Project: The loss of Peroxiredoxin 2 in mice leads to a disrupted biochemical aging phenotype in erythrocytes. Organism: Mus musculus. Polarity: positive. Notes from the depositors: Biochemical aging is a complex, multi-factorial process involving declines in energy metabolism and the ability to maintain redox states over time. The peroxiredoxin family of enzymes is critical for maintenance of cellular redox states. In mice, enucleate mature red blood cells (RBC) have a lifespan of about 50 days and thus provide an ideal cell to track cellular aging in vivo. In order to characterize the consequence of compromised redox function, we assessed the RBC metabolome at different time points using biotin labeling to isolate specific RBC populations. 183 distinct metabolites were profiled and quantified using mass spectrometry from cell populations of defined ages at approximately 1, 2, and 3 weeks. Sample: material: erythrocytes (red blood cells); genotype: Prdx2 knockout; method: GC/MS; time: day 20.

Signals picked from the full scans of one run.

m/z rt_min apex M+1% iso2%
115.1 3.50 3.8e5 - -
158.2 3.50 3.4e5 15 13
79.7 3.50 3.2e5 - -
173.1 3.50 1.3e6 - -
71.1 3.51 6.1e6 - -
113.1 3.51 5.1e6 - -
70.1 3.51 2.3e6 - -
54.1 3.51 6.4e5 - -
56.1 3.52 1.3e7 - -
112.1 3.52 6.7e5 - -
163.1 3.53 1.4e6 11 13
151.0 3.53 4.3e5 17 -
171.1 3.54 2.3e6 22 -
69.2 3.55 8.4e5 - -
99.1 3.55 3.9e5 - -
140.9 3.55 3.8e5 - -
73.0 3.56 8.2e7 8 3
144.1 3.56 7.8e7 12 4
158.1 3.56 2.5e7 11 4
59.1 3.56 1.0e7 9 3
70.1 3.56 4.9e6 - -
102.1 3.56 4.4e6 10 3
100.1 3.56 4.3e6 - -
142.8 3.56 4.2e6 - -
58.1 3.56 2.0e6 - -
57.1 3.56 2.0e6 - -
142.0 3.56 2.0e6 - -
86.1 3.56 2.0e6 - -
56.1 3.56 1.9e6 - -
98.1 3.56 1.9e6 - -
114.1 3.56 1.5e6 - -
55.1 3.56 1.5e6 - -
71.1 3.56 1.4e6 - -
156.2 3.56 1.1e6 - -
84.1 3.56 1.0e6 - -
128.1 3.56 9.3e5 - -
64.5 3.56 7.8e5 - -
101.2 3.56 7.4e5 - -
141.2 3.56 6.8e5 - -
173.2 3.56 6.1e5 17 8
116.2 3.56 5.3e5 13 6
87.1 3.56 5.2e5 - -
130.1 3.56 5.1e5 - -
115.1 3.56 4.2e5 - -
85.1 3.56 4.0e5 - -
155.4 3.56 4.0e5 - -
54.1 3.56 3.4e5 - -
68.1 3.56 3.4e5 - -
157.3 3.56 2.5e6 - -
75.0 3.65 9.1e5 - -
72.1 3.66 5.0e6 - -
87.1 3.66 4.0e6 5 -
58.1 3.66 2.7e6 - -
74.1 3.66 7.4e5 - -
55.1 3.66 3.6e5 - -
129.7 3.66 6.3e5 - -
130.1 3.67 4.4e6 14 5
158.1 3.67 1.0e6 16 5
59.1 3.67 5.2e5 - -
116.1 3.67 3.3e5 - -
281.1 3.69 1.4e7 25 16
265.1 3.69 1.7e6 30 14
191.1 3.69 1.1e6 - -
249.0 3.69 1.0e6 - -
280.2 3.69 9.7e5 - -
192.1 3.69 6.5e5 - -
279.4 3.69 6.3e5 - -
250.1 3.69 3.7e5 - -
207.1 3.70 1.5e6 20 14
193.1 3.70 8.1e5 - -
56.1 3.70 4.8e5 - -
86.1 3.70 9.0e6 7 -
58.1 3.70 1.1e6 - -
85.0 3.70 6.5e5 - -
57.1 3.70 3.2e5 - -
221.1 3.72 1.1e7 22 12
73.0 3.72 1.0e7 8 -
72.2 3.72 1.3e6 - -
263.2 3.72 1.3e6 30 -
205.1 3.72 8.8e5 - -
175.1 3.72 7.2e5 19 -
219.4 3.72 4.7e5 - -
262.2 3.72 4.5e5 - -
206.3 3.72 4.1e5 - -
220.2 3.72 1.3e6 - -
133.1 3.72 8.0e5 15 11
189.2 3.72 5.7e5 - -
131.1 3.72 3.7e5 - -
115.1 3.88 2.5e6 5 3
100.1 3.88 7.2e5 12 -
114.4 3.88 4.1e5 - -
58.1 3.88 1.6e7 4 -
72.1 3.88 4.3e6 - -
56.1 3.88 2.6e6 - -
183.1 3.88 2.6e6 7 -
57.2 3.88 1.2e6 - -
169.1 3.88 9.8e5 12 2
198.2 3.88 9.3e5 8 -
78.1 3.88 7.8e5 10 -
70.1 3.88 6.7e5 - -
125.2 3.88 3.2e5 - -
86.1 3.89 6.3e6 8 1
126.0 3.89 2.6e6 6 -
69.0 3.89 2.6e6 - -
85.2 3.89 9.1e5 - -
71.2 3.89 7.2e5 - -
55.1 3.89 3.3e5 - -
281.1 3.90 6.2e5 31 20
74.2 3.95 4.6e5 - -
157.2 3.96 4.6e5 21 3
75.0 3.96 1.3e6 - -
129.1 3.96 5.6e5 - -
72.1 4.03 2.6e6 - -
126.1 4.03 1.0e6 5 3
58.1 4.03 8.2e5 - -
56.1 4.03 6.1e5 - -
86.1 4.03 8.2e5 12 -
248.1 4.06 3.2e5 23 -
144.9 4.08 3.3e5 - -
73.0 4.08 2.7e7 8 5
147.1 4.08 2.1e7 16 8
262.2 4.08 5.0e6 27 14
174.1 4.08 4.7e6 17 7
151.1 4.08 3.6e6 19 7
77.0 4.08 3.2e6 8 5
100.0 4.08 2.1e6 15 7
72.0 4.08 2.1e6 - -
266.2 4.08 2.0e6 28 13
131.1 4.08 1.8e6 - -
221.1 4.08 1.4e6 20 17
146.2 4.08 1.2e6 - -
168.1 4.08 8.6e5 16 15
133.1 4.08 7.5e5 - -
158.0 4.08 7.4e5 - -
150.1 4.08 7.2e5 - -
59.1 4.08 7.0e5 8 16
76.1 4.08 5.0e5 - -
261.1 4.08 4.9e5 - -
135.0 4.08 4.6e5 - -
71.1 4.08 4.5e5 - -
117.0 4.08 4.3e5 - -
132.1 4.08 4.1e5 - -
115.1 4.08 4.1e5 - -
58.1 4.08 3.8e5 - -
224.1 4.08 3.6e5 17 8
188.1 4.08 3.2e5 - -
316.1 4.08 3.2e5 25 14
207.1 4.16 1.3e6 - -
208.1 4.16 3.9e5 - -
295.3 4.16 3.1e5 26 15
86.1 4.22 9.3e5 9 -
115.0 4.22 4.3e5 - -
207.1 4.31 1.5e6 23 12
174.2 4.34 1.1e6 12 6
130.1 4.34 8.0e5 - -
146.4 4.35 5.0e5 - -
116.3 4.36 9.9e5 - -
73.0 4.36 1.9e7 9 11
147.1 4.36 1.6e7 17 8
117.1 4.36 1.4e7 11 4
191.2 4.36 2.9e6 - -
190.2 4.36 2.2e6 - -
66.0 4.36 1.9e6 10 3
72.1 4.36 1.6e6 - -
133.1 4.36 9.7e5 - -
59.1 4.36 9.2e5 - -
192.2 4.36 8.7e5 - -
131.1 4.36 7.4e5 - -
219.1 4.36 7.2e5 16 9
88.1 4.36 5.9e5 - -
145.4 4.36 5.3e5 - -
58.0 4.36 4.7e5 - -
144.8 4.36 4.3e5 - -
55.1 4.36 4.0e5 - -
71.2 4.36 3.9e5 - -
101.1 4.36 3.6e5 - -
221.1 4.43 9.9e5 20 12
73.0 4.47 1.8e7 7 6
147.1 4.47 4.7e6 14 7
103.1 4.47 3.6e6 11 4
192.1 4.47 2.7e6 21 11
72.2 4.47 1.3e6 - -
272.2 4.47 9.2e5 23 10
188.2 4.47 8.0e5 - -
242.1 4.47 6.6e5 22 11
100.0 4.47 5.6e5 - -
56.1 4.47 5.3e5 - -
102.2 4.47 4.7e5 - -
59.1 4.47 3.8e5 - -
77.0 4.47 1.8e6 9 4
146.1 4.47 4.2e5 - -
225.1 4.47 4.4e5 - -
143.1 4.70 2.7e6 - -
75.0 4.70 9.7e5 - -
188.1 4.70 7.4e5 18 -
70.1 4.70 5.8e5 - -
144.2 4.70 5.3e5 - -
147.3 4.70 4.0e5 - -
59.1 4.70 3.3e5 - -
119.5 4.73 2.0e6 - -
85.0 4.74 4.2e7 - -
72.1 4.74 1.5e7 - -
130.1 4.74 6.0e6 18 6
255.2 4.74 4.0e6 15 5
170.1 4.74 3.5e6 12 6
270.2 4.74 1.2e6 23 6
126.1 4.74 8.4e5 - -
269.2 4.74 7.4e5 - -
196.1 4.74 7.2e5 - -
118.9 4.74 6.9e5 - -
169.3 4.74 5.2e5 - -
185.2 4.74 3.8e5 23 -
86.1 4.74 2.2e8 8 -
73.0 4.74 1.3e8 7 4
198.1 4.74 3.8e7 13 4
77.0 4.74 3.3e7 12 4
58.1 4.74 2.3e7 - -
56.1 4.74 2.0e7 - -
70.1 4.74 1.4e7 - -
57.1 4.74 1.4e7 - -
127.1 4.74 8.4e6 12 12
120.0 4.74 8.2e6 10 5
71.1 4.74 5.4e6 - -
69.0 4.74 5.1e6 - -
84.1 4.74 5.0e6 - -
76.1 4.74 3.4e6 - -
59.1 4.74 3.1e6 - -
55.1 4.74 2.8e6 - -
113.1 4.74 2.6e6 14 10
54.1 4.74 2.0e6 - -
63.0 4.74 1.9e6 - -
143.1 4.74 1.7e6 - -
83.2 4.74 1.7e6 - -
99.1 4.74 1.3e6 - -
100.1 4.74 1.1e6 - -
107.0 4.74 9.3e5 - -
149.1 4.74 8.7e5 14 5
104.0 4.74 7.6e5 - -
195.0 4.74 7.4e5 - -
81.0 4.74 6.8e5 - -
50.4 4.74 6.6e5 - -
97.1 4.74 6.5e5 - -
82.1 4.74 6.2e5 - -
135.1 4.74 5.7e5 11 12
53.1 4.74 5.5e5 - -
60.1 4.74 5.0e5 - -
145.2 4.74 4.7e5 - -
61.1 4.74 4.6e5 - -
125.2 4.74 4.3e5 - -
144.1 4.74 4.1e5 - -
241.2 4.74 4.0e5 20 -
96.0 4.74 4.0e5 - -
64.1 4.74 3.8e5 - -
118.1 4.74 3.7e5 - -
112.2 4.74 3.7e5 - -
62.1 4.74 3.6e5 - -
51.1 4.74 3.5e5 - -
148.2 4.74 3.3e5 - -
111.1 4.74 3.3e5 - -
254.4 4.74 3.2e5 - -
68.1 4.75 9.8e5 - -
115.4 4.76 7.0e5 - -
116.1 4.76 5.9e6 14 -
147.1 4.76 2.0e6 - -
170.1 4.78 5.8e5 14 6
86.2 4.84 4.2e5 - -
67.1 4.86 2.0e6 9 -
82.1 4.86 1.9e6 - -
75.0 4.86 1.8e6 12 -
55.1 4.86 1.6e6 - -
81.1 4.86 1.1e6 - -
59.1 4.86 6.4e5 - -
83.1 4.86 5.9e5 14 -
54.1 4.86 4.7e5 - -
89.1 4.86 4.2e5 - -
91.1 4.86 3.7e5 - -
70.1 4.86 3.7e5 - -
61.1 4.86 3.5e5 9 17
73.0 4.89 3.0e6 12 -
143.1 4.89 2.4e6 18 7
70.1 4.89 5.0e5 - -
188.2 4.89 4.1e5 - -
72.2 4.89 4.2e5 - -
195.2 4.90 8.7e5 10 2
102.1 4.92 1.3e6 14 6
147.1 4.92 1.2e6 - -
130.1 5.01 6.2e5 - -
188.2 5.01 5.5e5 22 -
72.1 5.01 3.5e5 - -
73.0 5.02 2.3e6 11 -
174.2 5.02 3.6e5 22 12
267.1 5.04 4.9e5 - -
355.2 5.04 4.5e5 36 24
157.7 5.08 7.1e5 - -
158.2 5.09 1.5e6 18 3
116.2 5.09 6.5e5 - -
100.1 5.09 3.5e5 9 12
186.3 5.09 3.3e5 - -
86.1 5.10 1.2e6 7 -
191.1 5.13 6.8e5 - -
73.0 5.22 2.0e6 - -
192.1 5.22 3.3e5 22 15
72.1 5.22 3.1e5 - -
91.1 5.32 3.9e6 - -
92.1 5.32 2.0e6 10 -
148.1 5.32 1.1e6 16 -
77.0 5.32 4.6e5 - -
105.0 5.32 4.1e5 - -
65.1 5.32 3.8e5 - -
241.1 5.39 3.5e5 - -
207.1 5.42 1.1e6 17 26
225.1 5.42 1.1e6 20 7
147.1 5.42 1.1e6 - -
191.1 5.42 3.5e5 - -
73.0 5.43 7.4e6 10 9
221.1 5.43 2.9e6 - -
248.1 5.43 1.0e6 29 18
336.2 5.43 8.5e5 24 -
222.2 5.43 8.3e5 - -
151.1 5.43 5.8e5 - -
77.1 5.43 4.3e5 - -
223.1 5.43 3.9e5 - -
205.2 5.43 3.5e5 - -
232.1 5.43 3.3e5 23 -
72.1 5.43 4.1e5 - -
126.2 5.46 4.0e5 - -
58.2 5.46 3.6e5 - -
336.2 5.56 3.3e5 - -
73.0 5.57 7.8e6 8 -
221.1 5.57 5.3e6 25 16
225.1 5.57 2.7e6 22 14
248.1 5.57 1.3e6 - -
207.1 5.57 1.2e6 22 24
147.1 5.57 1.2e6 17 10
224.2 5.57 6.6e5 - -
77.1 5.57 6.2e5 - -
72.1 5.57 6.2e5 - -
220.2 5.57 5.6e5 - -
100.1 5.57 5.4e5 6 -
168.1 5.57 4.2e5 9 15
249.2 5.57 4.1e5 - -
191.1 5.57 3.6e5 - -
205.1 5.57 3.6e5 - -
198.1 5.63 1.3e6 13 4
73.0 5.64 7.8e6 9 6
147.1 5.64 3.7e6 19 10
192.1 5.64 9.6e5 22 12
174.1 5.64 9.4e5 20 23
151.1 5.64 9.0e5 19 13
72.1 5.64 7.2e5 - -
103.0 5.64 7.1e5 - -
77.0 5.64 6.1e5 - -
145.9 5.64 3.3e5 - -
221.2 5.64 3.2e5 16 16
133.1 5.64 3.1e5 18 30
146.3 5.64 5.4e5 - -
281.1 5.65 5.5e5 - -
72.6 5.72 4.0e5 - -
211.1 5.80 9.2e5 8 -
174.2 5.82 2.6e6 13 4
73.0 5.82 2.0e6 12 -
77.1 5.82 3.8e5 - -
147.1 5.99 1.7e6 17 7
189.2 5.99 7.6e5 - -
171.1 5.99 3.8e5 21 -
192.2 6.03 3.1e5 22 -
100.1 6.13 1.0e6 7 -
170.1 6.14 4.7e5 - -
170.3 6.14 4.4e5 - -
313.1 6.19 2.2e6 - -
295.8 6.19 1.8e6 - -
303.1 6.19 9.6e5 25 11
293.7 6.19 4.6e5 - -
292.2 6.19 3.5e5 - -
299.1 6.19 1.8e8 23 12
314.1 6.19 1.9e7 24 13
297.9 6.19 1.5e7 - -
283.1 6.19 1.0e7 24 14
297.3 6.19 8.2e6 - -
92.1 6.19 2.9e6 12 1
313.3 6.19 2.1e6 - -
295.3 6.19 1.9e6 - -
294.1 6.19 1.3e6 - -
206.1 6.19 1.3e6 - -
121.0 6.19 1.2e6 12 27
132.1 6.19 1.2e6 - -
210.3 6.19 1.2e6 - -
165.0 6.19 8.6e5 - -
179.0 6.19 8.2e5 - -
281.3 6.19 6.1e5 - -
177.1 6.19 6.1e5 - -
58.1 6.19 5.5e5 - -
253.1 6.19 4.6e5 - -
90.0 6.19 4.4e5 - -
65.1 6.19 4.4e5 - -
255.1 6.19 4.2e5 29 18
223.0 6.19 3.9e5 - -
292.6 6.19 3.7e5 - -
73.0 6.20 5.9e7 8 6
133.0 6.20 1.3e7 14 25
